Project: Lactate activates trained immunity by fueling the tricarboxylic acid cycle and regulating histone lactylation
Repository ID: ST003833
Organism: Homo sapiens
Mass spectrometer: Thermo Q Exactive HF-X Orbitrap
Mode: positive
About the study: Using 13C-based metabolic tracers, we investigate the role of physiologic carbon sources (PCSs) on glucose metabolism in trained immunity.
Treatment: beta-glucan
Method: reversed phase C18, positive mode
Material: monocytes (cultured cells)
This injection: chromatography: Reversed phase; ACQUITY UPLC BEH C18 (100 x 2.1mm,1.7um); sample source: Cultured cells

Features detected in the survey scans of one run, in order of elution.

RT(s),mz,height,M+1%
731,337.1817,1.6e4,-
735,359.1660,6.1e4,21
736,361.1664,1.6e5,24
736,327.2161,3.4e4,-
738,177.9806,5.2e4,-
739,168.9841,3.7e4,-
739,391.7533,2.8e4,-
739,285.2419,2.2e4,-
739,399.7393,2.0e4,-
739,193.1222,1.6e4,-
740,165.0909,1.9e4,-
741,282.6040,3.0e4,-
742,387.1821,2.1e4,-
745,337.1666,9.8e4,20
745,335.1662,3.1e4,-
746,169.0856,1.6e4,-
747,156.1019,1.8e4,-
747,311.2576,1.7e4,-
748,209.0516,2.0e5,7
748,158.0964,1.6e5,12
748,199.1305,7.2e4,-
748,388.2535,3.1e4,-
748,152.0706,2.7e4,-
748,256.1751,2.4e4,-
748,158.1175,2.2e4,-
748,188.1070,2.1e4,-
748,349.1826,1.8e4,-
748,155.1043,1.8e4,-
748,277.0823,1.7e4,-
750,197.0153,3.0e5,-
750,272.2580,1.8e5,17
750,331.2163,1.7e5,-
750,339.2887,1.1e5,22
750,218.9972,7.4e4,-
750,296.2191,4.8e4,-
750,202.1438,4.4e4,-
750,305.1565,4.4e4,-
750,185.1148,3.8e4,-
750,239.1250,3.8e4,-
750,225.1095,3.6e4,-
750,245.0992,3.2e4,-
750,201.0733,3.2e4,-
750,281.0479,3.1e4,-
750,186.2216,2.8e4,-
750,171.1015,2.8e4,-
750,163.0130,2.7e4,-
750,231.1741,2.5e4,-
750,213.1460,2.3e4,-
750,171.0992,2.3e4,-
750,228.2320,2.3e4,-
750,231.1589,2.3e4,-
750,215.0888,2.1e4,-
750,224.1255,2.1e4,-
750,355.2162,2.0e4,-
750,151.0754,2.0e4,-
750,187.1329,2.0e4,-
750,204.9816,2.0e4,-
750,200.2009,1.8e4,-
750,253.1403,1.7e4,-
750,246.0500,1.7e4,-
750,341.2656,1.7e4,-
750,156.1383,1.6e4,-
752,301.1405,1.6e5,17
752,302.2449,8.1e4,20
752,261.1305,7.7e4,12
752,258.2424,6.0e4,15
752,157.0835,3.5e4,-
752,165.0910,2.9e4,-
752,258.2060,2.9e4,-
752,226.9514,2.4e4,-
752,345.1955,2.2e4,-
752,241.2160,2.1e4,-
752,177.1274,2.0e4,-
752,246.2424,1.9e4,-
752,197.1172,1.7e4,-
752,361.2731,1.7e4,-
752,157.0859,1.6e4,-
752,223.1691,1.6e4,-
753,337.2732,2.6e5,22
753,150.1125,1.4e5,16
753,172.0944,1.2e5,-
753,228.1957,9.6e4,13
753,173.0785,8.2e4,-
753,274.2737,8.2e4,19
753,170.1175,7.6e4,-
753,395.7559,6.9e4,46
753,226.1800,6.6e4,13
753,240.1567,5.8e4,-
753,256.0400,5.5e4,-
753,324.2164,4.9e4,21
753,381.2969,3.1e4,-
753,284.2855,3.0e4,-
753,213.1848,2.8e4,-
753,210.1099,2.7e4,-
753,245.1745,2.6e4,-
753,154.1226,2.6e4,-
753,213.9990,2.3e4,-
753,235.1692,2.1e4,-
753,266.1721,2.1e4,-
753,211.0940,2.0e4,-
753,355.2812,2.0e4,-
753,201.1485,1.9e4,-
753,392.2872,1.9e4,-
753,171.0627,1.8e4,-
753,306.2761,1.7e4,-
753,296.2580,1.6e4,-
753,253.2161,1.6e4,-
753,199.0941,1.6e4,-
755,360.3232,3.2e5,-
755,217.1045,1.3e5,-
755,186.1489,1.2e5,13
755,353.2656,5.8e4,22
755,278.2449,5.6e4,-
755,236.1674,5.5e4,-
755,244.1904,3.8e4,-
755,383.3990,3.6e4,-
755,376.2013,3.3e4,-
755,215.1252,3.2e4,-
755,185.1536,3.0e4,-
755,227.2004,2.8e4,-
755,217.0470,2.4e4,-
755,333.0482,2.4e4,-
755,165.1274,2.3e4,-
755,279.1012,2.3e4,-
755,188.1281,2.1e4,-
755,193.1223,2.1e4,-
755,209.1535,2.0e4,-
755,391.3411,2.0e4,-
755,380.3364,2.0e4,-
755,341.3043,2.0e4,-
755,350.3258,1.7e4,-
755,158.0812,1.6e4,-
757,245.0505,1.5e5,-
757,300.2012,7.2e4,-
757,158.1539,6.3e4,-
757,203.1278,6.0e4,-
757,327.3364,4.6e4,-
757,332.2196,4.4e4,-
757,383.7829,3.8e4,-
757,206.1386,2.8e4,-
757,361.2342,2.6e4,-
757,179.1066,2.4e4,-
757,269.2471,2.2e4,-
757,208.1624,2.0e4,-
757,181.1586,2.0e4,-
757,327.2008,1.9e4,-
757,256.1693,1.7e4,-
757,320.2345,1.6e4,-
759,174.0611,2.7e5,-
759,188.0768,7.4e4,-
759,161.0295,7.0e4,-
759,173.0659,5.2e4,-
759,176.0587,4.2e4,-
759,399.2592,4.1e4,-
759,187.0816,3.6e4,-
759,387.1823,3.5e4,-
759,231.0349,3.0e4,-
759,373.1275,2.8e4,-
759,223.1175,2.6e4,-
759,167.1430,2.5e4,-
759,220.9344,2.3e4,-
759,169.0859,2.1e4,-
759,167.0702,2.1e4,-
759,350.2534,2.0e4,-
759,223.1328,1.9e4,-
759,219.1742,1.8e4,-
760,265.9139,2.7e5,-
760,329.2415,2.3e5,-
760,172.9880,1.6e5,-
760,177.9669,1.1e5,-
760,391.7717,1.1e5,45
760,156.0506,9.5e4,-
760,216.9506,7.1e4,-
760,218.0344,3.5e4,-
762,187.0036,1.8e5,-
762,379.7717,1.7e5,-
762,221.0696,1.2e5,-
762,209.0332,1.1e5,-
762,261.9190,1.1e5,-
762,250.9007,9.4e4,-
762,279.9296,8.6e4,-
762,204.0189,8.0e4,-
762,175.0278,6.6e4,-
762,259.0963,5.9e4,-
762,159.9676,5.2e4,-
762,207.0540,4.6e4,-
762,235.0851,4.0e4,-
762,363.1824,3.8e4,-
762,298.8770,2.1e4,-
764,191.0227,3.2e5,-
764,203.0591,3.1e5,-
764,177.0070,2.9e5,-
764,385.2732,2.7e5,-
764,189.0435,2.5e5,-
764,171.0329,2.2e5,-
764,157.0173,1.3e5,-
764,366.2310,1.2e5,-
764,161.0121,1.0e5,-
764,185.0486,5.9e4,-
764,204.0543,5.6e4,-
